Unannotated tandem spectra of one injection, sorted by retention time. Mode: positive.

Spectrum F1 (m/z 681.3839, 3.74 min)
681.383  999
425.209  243
170.133  230
132.078  155
451.345  124
507.282  89
679.392  76
86.065  68
412.255  63
257.162  58
678.457  58
279.152  57
313.233  54
295.223  53
228.142  52
137.107  51
376.281  49
123.053  46
426.218  44
165.105  43
467.341  42
116.043  41
338.256  39
473.333  39
173.070  38
436.259  38

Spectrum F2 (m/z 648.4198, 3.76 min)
648.420  999
376.203  291
262.128  279
408.229  240
616.393  88
503.305  80
535.334  73
377.206  62
409.231  52
489.289  51
294.155  47
521.318  45
224.148  43
617.396  38
253.091  37
263.131  35
380.199  35
252.106  28
210.132  25
536.339  20
366.181  19
504.313  17
522.318  14
493.285  13
378.208  13
646.402  13
474.289  12
494.278  12
490.288  12
618.399  11
410.232  11
246.134  10
265.137  10
264.137  9
324.167  9
645.454  9

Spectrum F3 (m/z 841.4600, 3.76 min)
841.460  999
425.211  76
458.171  39
439.224  38
769.441  37
806.253  25
667.367  25
156.080  22
426.209  21
243.071  17
459.171  17
808.258  15
413.206  14
256.175  13
325.146  13
527.281  12
198.039  12
345.116  12
383.286  12
309.232  12
695.362  11
444.192  11
770.450  11
807.257  11
585.268  11
669.378  10
140.084  9
440.232  9
373.109  9
668.370  9
585.311  9
429.202  8
503.200  8
460.176  8
828.293  8
671.369  7

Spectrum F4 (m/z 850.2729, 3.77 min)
850.280  999
790.259  666
754.281  342
791.265  325
198.039  319
792.259  303
788.234  217
351.039  167
171.985  155
126.067  151
848.253  123
755.290  115
752.249  114
575.084  110
793.259  98
564.181  98
577.080  94
374.130  91
814.308  89
846.443  79
847.453  74
180.028  66
369.047  65
539.112  64
403.124  63
789.233  61
186.092  54
210.130  54
848.468  53
107.057  50
593.090  48
207.015  46
375.135  45
710.290  45
352.040  43
756.281  43

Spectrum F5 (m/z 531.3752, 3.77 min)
412.256  999
494.261  586
414.258  464
531.374  296
496.263  270
413.259  260
376.279  211
450.243  193
386.260  185
458.284  170
495.265  163
448.233  126
398.261  121
434.236  109
415.257  93
452.246  76
343.227  75
248.148  62
388.273  57
459.287  54
497.270  53
146.058  52
416.268  49
418.287  49
451.247  47
387.261  46
162.090  45
436.236  45
377.281  42
499.349  42
435.239  40
156.080  34
529.253  34
399.261  32
449.236  29
442.249  27

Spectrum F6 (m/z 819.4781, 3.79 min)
143.047  999
111.016  415
115.048  268
175.076  268
229.127  208
99.015  182
193.104  154
243.145  141
471.291  129
225.132  104
207.122  101
211.117  95
144.050  78
101.031  69
453.281  59
137.108  50
165.105  47
169.064  47
85.033  45
75.011  44
123.091  44
151.088  39
112.020  39
247.139  38
161.060  36
147.095  30
176.080  30
83.019  30
816.445  29
472.295  28
133.076  27
489.323  25
230.129  24
244.148  24
156.079  23
157.066  23

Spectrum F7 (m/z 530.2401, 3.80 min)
412.256  999
494.261  640
414.257  321
413.259  301
496.261  228
495.265  195
376.277  115
458.282  76
386.260  72
448.233  67
450.233  61
415.258  60
434.236  54
146.058  48
497.264  47
530.240  36
459.286  34
377.283  33
343.228  31
449.237  28
248.147  26
143.071  25
156.079  25
225.121  21
418.289  20
398.259  19
416.266  18
499.350  17
452.246  17
162.090  15
387.263  14
527.393  13
451.239  12
436.243  11
132.076  11
226.091  11

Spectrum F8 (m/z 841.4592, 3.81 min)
841.459  999
425.209  82
439.226  39
667.366  23
426.211  22
769.436  13
741.405  10
453.204  7
668.368  7
251.112  6
494.263  6
413.207  5
243.068  5
440.230  5

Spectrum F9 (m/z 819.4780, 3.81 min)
143.047  999
111.016  383
175.076  251
115.048  246
243.145  198
99.014  183
229.128  176
225.132  125
193.103  95
101.030  95
207.120  92
75.011  84
211.116  79
144.050  79
471.293  61
137.108  47
85.033  41
247.138  41
169.064  40
141.068  33
123.091  28
112.019  27
230.131  26
133.075  25
165.105  25
244.149  24
176.079  23
151.089  23
116.051  22
100.020  22
161.060  21
157.063  18
453.279  18
472.297  18
147.094  17
494.259  16

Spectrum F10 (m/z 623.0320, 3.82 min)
623.032  999
540.004  895
477.985  352
558.015  290
393.964  199
475.989  192
455.984  178
415.967  136
413.971  133
331.944  106
541.008  104
351.951  80
457.979  53
289.932  53
210.132  51
290.916  44
353.947  42
395.961  40
333.941  37

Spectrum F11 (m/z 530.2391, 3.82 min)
412.256  999
494.261  640
414.254  310
413.259  267
496.259  195
495.264  180
376.278  95
458.284  64
415.257  60
448.234  59
450.231  47
434.239  43
497.263  36
530.240  34
143.070  26
386.260  26
225.119  24
377.281  22
146.058  22
459.284  20
449.234  15
436.237  12
156.081  12
343.225  11
398.259  10

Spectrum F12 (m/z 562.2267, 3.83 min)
146.058  999
198.094  695
226.091  286
430.221  236
446.218  205
162.091  204
432.220  146
466.200  132
448.217  121
468.197  120
515.380  107
528.219  100
526.223  96
458.218  93
223.115  91
199.097  90
474.213  76
147.061  72
114.028  64
410.240  64
336.205  63
431.224  59
102.062  59
447.222  58
195.080  53
494.197  52
496.194  49
184.078  48
460.218  47
476.213  44
520.360  42
470.193  42
130.062  39
433.224  39
482.195  38
394.245  36

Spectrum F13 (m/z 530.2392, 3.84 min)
412.256  999
494.261  601
414.255  313
413.259  282
496.260  187
495.264  169
376.277  87
415.256  59
458.284  57
448.234  56
497.263  40
450.231  39
434.237  39
530.240  31
225.120  28
143.070  27
146.058  27
377.281  20
449.238  18
386.259  16
459.288  14
156.080  13
435.240  11
162.090  10
436.234  10

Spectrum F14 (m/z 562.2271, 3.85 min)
146.058  999
198.094  601
446.217  452
162.091  336
430.222  308
448.216  268
226.092  225
466.199  214
432.220  204
468.197  191
515.381  189
223.114  175
474.214  158
528.219  154
458.217  152
410.240  148
336.205  119
102.062  114
526.224  113
447.220  111
476.212  94
195.080  92
460.216  90
494.195  85
130.061  77
431.225  75
496.192  75
199.098  74
308.173  73
470.194  72
484.195  69
520.359  65
449.219  64
482.194  63
144.078  62
147.060  61

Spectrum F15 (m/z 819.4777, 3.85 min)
143.047  999
111.016  404
115.049  297
99.015  220
175.076  207
243.144  194
229.128  184
193.103  124
225.133  110
144.051  94
207.121  92
211.116  76
471.293  75
75.011  74
101.031  72
137.109  64
453.280  62
85.033  52
176.079  43
151.088  43
472.294  41
116.051  36
169.064  35
165.107  34
123.090  33
230.131  31
112.020  31
147.094  30
100.018  25
95.056  25
226.136  25
247.136  23
133.076  21
141.067  21
161.060  21
494.264  21

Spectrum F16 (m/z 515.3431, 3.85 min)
515.342  999
359.223  254
251.111  246
364.202  227
246.132  186
402.255  102
360.224  60
365.205  54
280.104  50
264.142  40
223.078  32
247.136  31
279.145  30
403.260  29
233.100  29
252.114  28
152.122  28
232.115  27
331.191  26
336.169  26
198.095  23
346.191  21
224.148  21
414.259  21
132.078  20
400.275  16
218.099  16
345.202  13
220.077  12
212.110  12
111.017  11
416.269  11
378.221  11
377.229  11
415.256  11
460.298  9

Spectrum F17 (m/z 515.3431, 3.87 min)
515.343  999
359.222  265
251.111  248
364.202  209
246.132  153
402.256  114
280.103  85
360.225  63
365.205  49
336.169  40
198.095  40
252.115  39
331.190  36
264.143  36
152.119  28
279.145  27
223.077  27
224.147  24
218.098  22
403.260  22
247.136  21
220.076  21
233.100  21
232.115  19
414.258  18
132.076  17
146.057  15
346.192  15
332.191  14
378.294  13
345.204  12
153.029  12
452.236  12
400.276  12
337.168  11
162.091  11

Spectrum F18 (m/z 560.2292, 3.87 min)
146.058  999
198.094  694
446.218  662
430.222  531
162.090  491
448.216  368
515.381  366
432.220  347
466.201  327
468.197  322
223.114  309
474.213  263
226.091  255
458.218  225
528.219  200
336.205  188
447.222  188
410.241  183
195.081  181
476.211  161
494.196  155
130.061  150
102.062  145
431.226  143
526.223  141
496.193  139
460.215  138
308.173  124
520.357  123
482.196  116
484.193  105
467.205  93
516.382  83
144.078  79
199.098  77
459.220  73

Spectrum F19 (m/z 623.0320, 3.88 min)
623.032  999
540.005  877
477.985  349
558.014  299
475.991  205
393.965  189
455.984  171
413.972  118
541.007  113
415.967  106
331.943  103
351.951  66
289.931  53
457.979  52
353.946  47
210.131  44
290.916  40
269.924  40

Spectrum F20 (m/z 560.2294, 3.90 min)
446.218  999
146.058  882
430.223  723
162.090  722
515.379  670
448.215  625
223.114  600
432.220  475
466.201  436
198.094  426
474.214  396
468.197  371
336.205  349
458.217  328
410.241  326
195.081  307
476.211  259
520.359  255
447.221  250
102.062  239
516.384  231
494.196  218
130.061  216
308.172  215
528.220  206
484.193  203
431.226  203
496.194  180
482.194  179
226.091  177
526.223  173
251.149  158
460.216  155
467.203  135
438.239  132
144.078  113

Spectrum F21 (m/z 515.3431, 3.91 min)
515.343  999
280.103  716
198.094  411
359.222  314
251.111  312
364.203  286
246.132  179
220.078  167
146.058  139
402.257  131
414.273  109
281.108  107
153.030  91
360.224  65
264.143  64
132.077  55
365.205  54
378.291  52
252.115  52
164.047  50
199.097  47
180.080  42
233.100  39
416.271  39
186.092  37
232.117  36
434.233  35
403.256  33
224.148  33
415.273  33
279.144  32
346.191  32
152.121  32
156.080  30
432.282  27
161.109  24

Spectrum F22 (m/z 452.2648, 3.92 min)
384.259  999
398.275  334
386.257  296
385.263  252
120.075  196
348.281  138
420.237  115
400.274  100
416.287  95
399.279  89
422.235  73
452.265  49
88.045  48
102.062  46
362.297  46
434.254  45
387.260  43
349.285  32
436.251  31
418.285  30
421.241  29
417.290  24
401.277  16
142.063  12
121.079  12
435.258  11
363.301  11
423.237  10

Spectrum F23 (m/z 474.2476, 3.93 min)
438.270  999
402.292  516
440.268  308
439.273  259
403.295  121
441.269  40
414.271  21
404.299  17
362.297  11
442.267  10

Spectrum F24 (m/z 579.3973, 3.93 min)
579.397  999
533.391  679
350.222  485
237.131  342
269.159  313
534.393  258
506.342  201
382.249  182
351.226  107
538.370  94
446.217  89
507.343  70
153.031  60
132.077  58
410.239  54
238.133  52
535.400  49
180.081  47
270.161  41
164.047  41
479.381  36
551.401  35
383.253  33
208.077  30
520.357  30
539.372  30
224.073  29
546.232  27
577.413  23
322.225  22
528.222  20
492.248  19
464.329  18
306.232  18
352.228  15
86.066  15

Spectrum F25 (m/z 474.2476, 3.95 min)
438.269  999
402.292  470
440.268  315
439.273  243
403.295  112
441.270  43
414.271  15
362.299  14
404.298  13
399.283  12
442.268  11

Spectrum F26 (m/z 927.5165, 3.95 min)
438.270  999
440.268  305
439.273  252
474.247  217
476.245  130
441.271  65
402.292  55
475.251  54
477.248  33
478.243  19
403.296  13

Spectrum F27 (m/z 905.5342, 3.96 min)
452.265  999
420.238  771
454.263  600
422.235  466
416.287  359
434.254  334
384.260  316
453.269  256
436.251  197
421.242  195
120.075  174
455.266  143
418.285  110
423.238  107
398.276  106
386.257  96
417.291  93
456.261  89
435.257  85
385.263  72
424.234  68
437.255  46
102.062  33
438.250  32
400.274  31
399.280  29
419.289  24
387.261  19
457.264  17
425.237  13
121.079  12

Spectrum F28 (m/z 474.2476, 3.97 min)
438.269  999
402.292  441
440.267  309
439.273  240
403.295  109
441.270  39
414.270  19
404.298  15
442.269  12

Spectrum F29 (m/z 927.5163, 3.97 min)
438.270  999
440.268  304
439.274  248
474.247  208
476.245  130
441.271  67
475.251  52
402.292  48
477.248  30
478.243  17
403.296  10

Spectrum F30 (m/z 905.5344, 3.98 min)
452.265  999
420.237  748
454.262  599
422.235  464
416.287  345
434.254  323
384.259  320
453.268  261
421.241  198
436.251  195
120.076  182
455.266  145
418.285  121
423.237  105
386.258  102
398.276  99
417.291  93
435.258  85
456.261  83
385.262  72
424.234  71
437.255  44
102.062  41
400.274  30
438.259  29
399.280  28
419.290  25
387.259  23
457.265  21
425.235  14

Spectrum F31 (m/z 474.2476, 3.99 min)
438.269  999
402.292  433
440.267  314
439.273  247
403.295  110
414.271  45
441.269  42
442.267  21
162.091  15
416.268  14
415.274  13
404.297  13
170.133  12
378.294  12
130.061  10

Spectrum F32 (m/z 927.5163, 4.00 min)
438.270  999
440.268  301
439.273  252
474.247  222
476.245  137
441.271  69
475.251  57
402.292  36
477.248  33
478.243  19

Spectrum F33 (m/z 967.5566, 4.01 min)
514.288  999
280.103  415
516.286  318
515.291  272
414.271  152
496.277  119
153.030  115
478.310  105
438.270  98
517.289  81
224.074  70
184.075  55
239.098  51
281.107  51
271.089  50
180.080  49
432.282  48
416.270  47
208.077  45
498.275  38
415.274  35
164.047  31
440.268  30
460.299  29
497.280  29
479.314  28
439.273  21
238.089  21
474.247  19
268.102  19
378.293  19
198.094  17
433.287  15
434.280  14
518.290  14
141.016  13

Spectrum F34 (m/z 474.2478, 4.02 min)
438.270  999
402.292  422
440.268  297
439.273  234
403.295  97
414.271  51
441.270  40
442.268  23
378.293  18
162.091  17
416.269  16
415.276  16
404.299  12
130.061  10
170.132  10

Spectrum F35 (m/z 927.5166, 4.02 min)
438.270  999
440.268  302
439.273  247
474.248  197
476.245  122
441.271  67
475.251  52
402.292  37
477.248  29
478.243  18

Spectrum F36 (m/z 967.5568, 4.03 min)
514.288  999
280.103  435
516.287  338
515.291  294
478.311  262
414.272  160
153.030  141
496.277  134
438.270  106
224.073  88
517.288  82
271.090  74
184.075  68
239.098  62
208.077  61
479.314  61
180.080  60
460.299  60
281.106  54
416.268  51
432.283  47
415.276  46
498.275  42
497.281  34
378.293  34
164.047  34
440.266  32
268.103  25
109.021  25
439.273  24
238.091  23
474.248  20
396.305  19
461.302  17
434.282  17
141.017  17

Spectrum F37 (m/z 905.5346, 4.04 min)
452.265  999
420.238  820
454.262  595
422.235  490
416.287  377
384.260  351
434.254  340
453.268  250
120.075  230
436.251  208
421.241  207
455.265  148
398.276  131
423.238  107
386.257  107
418.286  107
417.290  95
435.256  94
385.262  88
456.260  77
424.233  69
437.254  50
438.256  41
102.062  35
400.274  32
399.280  30
387.260  27
419.289  26
88.045  17
457.260  16
121.078  14
425.236  13
533.394  13
440.269  10

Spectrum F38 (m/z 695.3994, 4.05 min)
695.399  999
439.226  151
279.145  42
440.228  37
521.306  21
265.128  10
693.377  10
441.233  8
522.308  7
280.148  6

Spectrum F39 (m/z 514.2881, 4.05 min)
280.103  999
198.094  523
414.271  499
153.030  475
210.167  448
378.292  395
164.047  354
180.079  304
228.180  253
208.077  231
295.264  214
323.259  186
479.380  172
416.270  168
341.271  167
132.077  166
186.094  159
220.078  149
348.281  142
415.274  139
281.106  138
224.073  130
156.079  125
86.065  116
379.297  112
480.384  112
396.306  101
478.310  96
366.292  87
432.282  87
211.171  83
460.298  79
461.372  69
174.092  64
296.265  61
199.098  58

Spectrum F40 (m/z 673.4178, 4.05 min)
143.047  999
111.016  408
115.048  345
225.132  326
207.120  305
161.111  288
221.137  278
99.015  277
137.109  236
175.075  212
257.160  211
85.033  168
147.094  167
165.106  165
155.084  160
75.011  124
101.031  121
243.144  120
109.073  112
239.149  105
144.050  93
95.056  87
189.108  82
169.065  76
123.055  72
226.135  70
141.067  64
119.059  61
258.164  51
208.123  46
157.064  44
127.086  38
275.173  37
165.069  36
222.140  35
499.323  31

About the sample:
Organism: Moorena bouillonii
MS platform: impact HD
Extract: dichloromethane-methanol (2:1)
Shrimp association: shrimp
Material: cyanobacterial biomass
Latitude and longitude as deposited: 16.85 N, 112.35 E
Setting: Paracel Islands
Study: Moorena bouillonii extracts
Tags: Cyanobacterium, Moorena bouillonii
Repository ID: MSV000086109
